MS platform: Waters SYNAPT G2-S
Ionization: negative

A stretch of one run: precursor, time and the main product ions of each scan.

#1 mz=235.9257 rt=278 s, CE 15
# m/z|Height
101.9394|1.000
146.9391|0.629
159.8945|0.452
102.9480|0.419
220.8616|0.419
148.9187|0.306
100.9315|0.274
219.8608|0.242
151.9229|0.226

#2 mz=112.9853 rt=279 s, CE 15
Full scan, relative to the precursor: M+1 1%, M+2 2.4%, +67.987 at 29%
# m/z|Height
65.4168|1.000
76.0106|1.000
83.4348|0.818
99.9234|0.738
75.2484|0.435
68.3253|0.273
99.9270|0.223

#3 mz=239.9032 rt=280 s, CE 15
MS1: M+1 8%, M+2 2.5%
# m/z|Height
222.8602|1.000
150.9136|0.884
136.9384|0.790
130.9663|0.562
220.8648|0.526
150.9077|0.498
131.8963|0.474
224.8627|0.404
140.0202|0.386
194.9086|0.386
132.9032|0.351
194.8877|0.333
148.8982|0.298

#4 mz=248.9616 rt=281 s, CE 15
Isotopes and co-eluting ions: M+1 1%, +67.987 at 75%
# m/z|Height
136.9246|1.000
187.8845|0.727
177.0946|0.667
56.8382|0.455

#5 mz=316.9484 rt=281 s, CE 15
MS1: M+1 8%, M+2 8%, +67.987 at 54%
# m/z|Height
228.8927|1.000
225.1029|0.833
208.8649|0.817
112.9845|0.796
158.9228|0.704
280.8018|0.629
208.8710|0.619
209.8750|0.426
210.8820|0.426
212.8776|0.426
227.8848|0.404
180.9126|0.352
272.8779|0.333
282.8393|0.332
227.8769|0.257

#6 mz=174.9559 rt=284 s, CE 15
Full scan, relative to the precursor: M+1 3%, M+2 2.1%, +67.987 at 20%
# m/z|Height
94.9128|1.000
130.9678|0.914
120.9648|0.707
86.9764|0.379
62.8963|0.268
110.1510|0.259

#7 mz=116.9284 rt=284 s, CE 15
# m/z|Height
101.1285|1.000
99.9272|0.897
116.9271|0.461

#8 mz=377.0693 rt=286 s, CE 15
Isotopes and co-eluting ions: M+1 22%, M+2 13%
# m/z|Height
174.9547|1.000
86.9773|0.677
256.7726|0.596
241.0111|0.528
138.9195|0.500
146.9611|0.488
248.8165|0.474
297.1126|0.460
152.8954|0.379
203.8275|0.379
102.9723|0.366
309.8920|0.352
363.0531|0.352
152.9120|0.342
211.8680|0.339
122.9758|0.312
130.9639|0.312
189.8493|0.298
242.9245|0.284
315.9353|0.284
170.0445|0.271
150.9177|0.260
207.8613|0.257
118.9639|0.244
225.8668|0.244
150.9128|0.241
197.9077|0.230
242.8510|0.230
132.9038|0.217
245.9185|0.203
311.1649|0.203
131.8950|0.190
174.9618|0.171
152.9168|0.130

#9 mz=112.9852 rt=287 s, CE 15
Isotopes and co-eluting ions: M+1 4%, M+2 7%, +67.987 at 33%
# m/z|Height
61.7040|1.000
54.4002|0.728
99.9247|0.618
101.4950|0.473
77.7929|0.382
76.5373|0.364
82.7828|0.364
90.2059|0.345
66.3984|0.327
80.7384|0.327

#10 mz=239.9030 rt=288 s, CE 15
# m/z|Height
132.9074|1.000
222.8617|0.722
200.0282|0.648
150.9178|0.537
221.8566|0.389
149.9052|0.352
76.9705|0.333
151.9160|0.278

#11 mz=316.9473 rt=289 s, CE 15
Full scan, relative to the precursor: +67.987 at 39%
# m/z|Height
112.9835|1.000
227.8880|0.808
159.0661|0.500
136.9221|0.346
207.0638|0.346
135.0102|0.333
155.1776|0.321
134.8395|0.256
104.0493|0.244
180.9154|0.218
208.8690|0.218
210.8841|0.218
226.8779|0.218
252.0851|0.205
158.9112|0.192
166.9644|0.192
271.8751|0.179

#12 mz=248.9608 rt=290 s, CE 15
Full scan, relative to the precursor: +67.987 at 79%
# m/z|Height
109.9335|1.000
172.8856|0.811
186.8730|0.567
112.9840|0.541
237.0651|0.514
140.0314|0.459

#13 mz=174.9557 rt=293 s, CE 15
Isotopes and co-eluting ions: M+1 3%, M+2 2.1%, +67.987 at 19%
# m/z|Height
102.9702|1.000
84.9607|0.712
120.0212|0.508
86.9776|0.303
66.0684|0.297
86.9735|0.294
118.9645|0.254

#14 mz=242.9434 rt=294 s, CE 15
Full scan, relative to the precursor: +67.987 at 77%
# m/z|Height
153.9138|1.000
151.9652|0.815
207.8575|0.778
174.9605|0.481
102.9684|0.389
130.9675|0.364
87.0152|0.296
208.2542|0.278
130.9618|0.218

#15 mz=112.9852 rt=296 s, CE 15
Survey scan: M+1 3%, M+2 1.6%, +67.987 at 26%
# m/z|Height
54.7882|1.000
66.3263|0.613
70.8558|0.546
84.9648|0.453
99.9260|0.427
51.4505|0.360
53.9946|0.330
88.6174|0.213
81.6476|0.187
95.3403|0.187

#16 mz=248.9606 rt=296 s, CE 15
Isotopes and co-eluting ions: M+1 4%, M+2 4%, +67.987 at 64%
# m/z|Height
116.9268|1.000
210.8631|0.489
168.0667|0.378
230.8706|0.378

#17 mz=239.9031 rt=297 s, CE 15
# m/z|Height
171.1032|1.000
183.0436|0.746
132.9042|0.683
220.8353|0.651
162.8950|0.635
148.9007|0.587
174.9566|0.413
86.9784|0.349
145.8953|0.333
221.8611|0.286
161.8926|0.270
150.9159|0.254
149.9918|0.238
152.9129|0.238

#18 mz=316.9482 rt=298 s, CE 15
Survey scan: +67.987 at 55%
# m/z|Height
112.9853|1.000
120.0648|0.946
209.8794|0.729
136.9314|0.676
229.8825|0.676
136.0054|0.622
204.9100|0.487
210.8822|0.459
227.8874|0.459
208.8632|0.432
230.8935|0.432
116.9259|0.378

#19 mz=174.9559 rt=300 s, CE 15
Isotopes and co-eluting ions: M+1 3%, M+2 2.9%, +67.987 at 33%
# m/z|Height
159.8918|1.000
114.9415|0.684
159.0083|0.500
86.9745|0.333

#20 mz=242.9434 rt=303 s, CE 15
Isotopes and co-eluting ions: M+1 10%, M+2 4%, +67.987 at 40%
# m/z|Height
207.8607|1.000
130.9684|0.600
130.9647|0.342
116.9284|0.250
208.8648|0.235
225.8670|0.235
180.9555|0.158
146.9625|0.144
226.8735|0.129

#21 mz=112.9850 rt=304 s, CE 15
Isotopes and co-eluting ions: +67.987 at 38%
# m/z|Height
81.0715|1.000
99.9233|0.886
85.9266|0.457
96.1104|0.400

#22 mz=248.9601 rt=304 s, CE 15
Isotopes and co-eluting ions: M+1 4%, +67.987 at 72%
# m/z|Height
173.8885|1.000
185.8685|1.000
209.1081|1.000
112.9859|0.692
208.0519|0.615

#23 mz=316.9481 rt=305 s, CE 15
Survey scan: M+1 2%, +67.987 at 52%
# m/z|Height
209.8711|1.000
112.9846|0.916
136.9375|0.603
225.2234|0.398
114.9323|0.335
283.7888|0.301
255.1115|0.289
208.8634|0.253
172.1803|0.241
228.8902|0.229

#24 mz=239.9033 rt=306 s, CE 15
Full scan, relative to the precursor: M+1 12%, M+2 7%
# m/z|Height
148.8994|1.000
147.8941|0.647
164.8924|0.547
86.9772|0.490
190.2084|0.471
151.9128|0.392
223.8614|0.392
151.9214|0.373
224.8592|0.373
161.8883|0.347
130.9650|0.333
149.9651|0.333
132.9047|0.294

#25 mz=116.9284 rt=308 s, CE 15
# m/z|Height
99.9259|1.000
116.9261|0.157
101.9266|0.107

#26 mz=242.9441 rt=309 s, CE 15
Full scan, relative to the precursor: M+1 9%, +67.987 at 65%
# m/z|Height
225.8703|1.000
227.8631|0.897
145.1833|0.744
86.9776|0.711
136.9375|0.564
218.0589|0.436

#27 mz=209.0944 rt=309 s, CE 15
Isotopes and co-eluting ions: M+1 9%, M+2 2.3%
# m/z|Height
181.0791|1.000
76.9666|0.306
132.0461|0.274
190.9487|0.274
132.9042|0.242

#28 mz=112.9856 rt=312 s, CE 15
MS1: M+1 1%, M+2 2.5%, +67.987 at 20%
# m/z|Height
99.9261|1.000
97.9313|0.698
110.0516|0.577
54.9724|0.365

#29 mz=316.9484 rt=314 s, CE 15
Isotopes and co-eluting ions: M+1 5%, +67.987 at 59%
# m/z|Height
112.9864|1.000
203.8496|0.699
227.8886|0.658
209.2315|0.507
208.8652|0.468
228.8900|0.466
270.8649|0.397
209.8708|0.343
184.9018|0.329
272.8804|0.301
227.8783|0.288
244.8873|0.247
135.9443|0.219
180.9129|0.219
226.8789|0.205
252.8615|0.205
208.8710|0.163

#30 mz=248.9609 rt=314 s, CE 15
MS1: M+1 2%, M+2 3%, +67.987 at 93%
# m/z|Height
136.9248|1.000
185.8667|0.683
152.8986|0.619
135.0459|0.380
166.8668|0.349
148.8972|0.333
159.0297|0.317
168.8641|0.238

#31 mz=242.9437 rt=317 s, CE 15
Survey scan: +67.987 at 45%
# m/z|Height
207.8611|1.000
86.9756|0.832
119.0060|0.775
208.8655|0.771
164.8951|0.673
185.1148|0.612
88.9022|0.408
226.8794|0.408
143.0857|0.388
196.8684|0.388
151.9148|0.367
147.8931|0.365
129.0794|0.326

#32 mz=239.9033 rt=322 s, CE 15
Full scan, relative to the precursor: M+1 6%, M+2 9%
# m/z|Height
150.9154|1.000
221.8385|0.617
132.9093|0.489
148.8988|0.468
224.8594|0.468
222.8512|0.447
158.8923|0.404
151.8973|0.383
174.9583|0.340
173.8839|0.319

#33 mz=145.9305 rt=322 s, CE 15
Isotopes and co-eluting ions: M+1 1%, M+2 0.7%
# m/z|Height
122.0072|1.000

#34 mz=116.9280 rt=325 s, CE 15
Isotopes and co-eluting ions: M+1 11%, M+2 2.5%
# m/z|Height
99.9262|1.000
56.0535|0.667
101.0554|0.646
75.8133|0.312

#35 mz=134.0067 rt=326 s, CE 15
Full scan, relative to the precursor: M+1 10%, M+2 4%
# m/z|Height
134.0087|1.000

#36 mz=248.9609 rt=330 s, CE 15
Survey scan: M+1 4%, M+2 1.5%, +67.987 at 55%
# m/z|Height
108.0464|1.000
121.8876|0.688
167.9751|0.590
148.9036|0.436
79.9556|0.410
120.9613|0.359

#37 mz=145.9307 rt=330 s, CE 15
# m/z|Height
53.7552|1.000
58.7387|0.909

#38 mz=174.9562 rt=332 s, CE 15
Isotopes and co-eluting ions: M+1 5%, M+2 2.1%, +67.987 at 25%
# m/z|Height
130.9667|1.000
61.0208|0.821
86.9766|0.643
61.0509|0.536

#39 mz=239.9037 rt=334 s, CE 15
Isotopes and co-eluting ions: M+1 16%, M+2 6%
# m/z|Height
150.9151|1.000
196.8523|0.784
220.8556|0.676
130.9640|0.622
145.8103|0.541
136.9377|0.514
132.9079|0.503
132.1426|0.487
160.8911|0.432
149.9074|0.406
76.9696|0.378
132.9030|0.339

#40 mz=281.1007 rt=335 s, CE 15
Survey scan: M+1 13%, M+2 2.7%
# m/z|Height
213.1130|1.000
139.1129|0.644
123.0804|0.318
207.8582|0.210
147.9134|0.206
147.0116|0.193
159.8918|0.176
191.9144|0.172
167.1071|0.146
252.7774|0.146
74.9150|0.137
85.0692|0.116
253.7587|0.116
138.0990|0.112
198.9118|0.107
141.1158|0.094
74.9356|0.082
183.8698|0.069
270.9840|0.069
249.0476|0.064
265.8306|0.064
